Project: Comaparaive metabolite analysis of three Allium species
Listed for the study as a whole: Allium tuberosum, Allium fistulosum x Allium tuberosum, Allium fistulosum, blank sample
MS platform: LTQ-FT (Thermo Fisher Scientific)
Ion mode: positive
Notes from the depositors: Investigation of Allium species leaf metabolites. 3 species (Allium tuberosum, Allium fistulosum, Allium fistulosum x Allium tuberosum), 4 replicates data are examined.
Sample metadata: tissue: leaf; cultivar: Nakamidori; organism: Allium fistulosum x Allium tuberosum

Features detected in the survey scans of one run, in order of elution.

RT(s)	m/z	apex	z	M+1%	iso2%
464	619.057	1.5e4	-	-	-
466	646.067	1.1e5	-	-	-
466	249.206	6.0e4	-	-	-
466	823.035	5.7e4	1	26	-
466	402.088	5.3e4	-	-	-
466	1067.972	2.3e4	-	-	-
466	376.043	2.2e4	-	-	-
466	1206.080	2.0e4	-	-	-
466	521.034	2.0e4	-	-	-
468	210.061	1.1e5	-	-	-
468	630.000	5.7e4	-	-	-
468	436.985	2.8e4	-	-	-
469	230.990	6.4e4	-	-	-
469	612.082	2.9e4	-	-	-
469	418.156	2.2e4	-	-	-
469	437.965	1.8e4	-	-	-
469	645.080	1.7e4	-	-	-
469	625.275	1.6e4	-	-	-
469	647.051	1.5e4	-	-	-
471	537.149	4.8e4	1	31	-
473	648.079	6.8e4	-	-	-
473	620.116	3.2e4	-	-	-
473	438.988	3.2e4	-	-	-
473	294.264	2.9e4	-	-	-
473	409.019	2.4e4	-	-	-
473	390.111	2.0e4	-	-	-
473	385.957	1.9e4	-	-	-
476	647.087	2.6e4	-	-	-
477	906.429	4.9e4	2	97	-
477	439.984	3.5e4	-	-	-
477	856.174	2.0e4	-	-	-
477	307.079	1.7e4	-	-	-
479	455.048	1.0e5	1	17	-
479	329.007	9.2e4	1	17	-
479	810.399	2.7e4	-	-	-
479	536.958	2.2e4	-	-	-
479	610.294	1.7e4	-	-	-
479	617.114	1.7e4	-	-	-
481	195.088	3.3e4	-	-	-
486	210.061	6.5e4	-	-	-
486	249.206	6.0e4	1	22	-
486	224.012	1.6e4	-	-	-
487	333.986	2.9e4	-	-	-
487	663.143	2.2e4	-	-	-
490	266.232	3.5e4	-	-	-
490	635.111	2.5e4	-	-	-
490	797.164	2.2e4	-	-	-
490	376.044	2.1e4	-	-	-
490	376.028	1.6e4	-	-	-
492	209.102	5.1e4	-	-	-
492	427.017	2.5e4	-	-	-
494	178.053	4.6e4	-	-	-
494	1103.701	1.6e4	-	-	-
495	589.070	2.6e4	-	-	-
495	540.947	1.6e4	-	-	-
497	480.157	3.9e4	1	36	-
497	380.975	3.5e4	-	-	-
497	1119.726	1.9e4	-	-	-
498	554.176	2.5e4	-	-	-
500	275.980	3.8e4	-	-	-
500	588.062	2.5e4	-	-	-
503	363.996	3.7e4	-	-	-
505	739.158	2.7e4	-	-	-
505	605.137	1.8e4	-	-	-
506	810.399	3.0e4	-	-	-
506	531.064	3.0e4	-	-	-
509	609.259	2.4e4	-	-	-
509	635.111	1.7e4	-	-	-
511	363.996	5.2e4	-	-	-
511	438.069	2.2e4	-	-	-
511	224.012	2.1e4	-	-	-
511	443.048	1.9e4	-	-	-
511	410.037	1.8e4	-	-	-
513	178.053	5.6e4	-	-	-
513	249.207	4.3e4	-	-	-
513	397.042	2.9e4	-	-	-
513	271.001	2.4e4	-	-	-
513	321.962	1.6e4	-	-	-
514	379.967	5.7e4	1	14	-
517	236.184	2.3e4	-	-	-
517	205.064	2.2e4	-	-	-
519	266.232	3.4e4	-	-	-
522	612.208	1.9e4	-	-	-
522	605.137	1.5e4	-	-	-
525	193.554	1.9e4	-	-	-
527	610.211	1.6e4	-	-	-
528	810.433	2.3e4	-	-	-
530	810.399	3.1e4	-	-	-
532	610.294	1.7e4	-	-	-
533	249.206	5.0e4	-	-	-
535	810.896	2.3e4	-	-	-
537	195.088	2.2e4	-	-	-
538	171.076	1.8e4	-	-	-
538	198.185	1.6e4	-	-	-
540	294.264	2.4e4	-	-	-
541	554.175	2.4e4	-	-	-
541	376.042	2.1e4	-	-	-
543	249.206	4.8e4	1	17	-
545	540.946	2.3e4	-	-	-
548	235.180	1.1e5	1	17	-
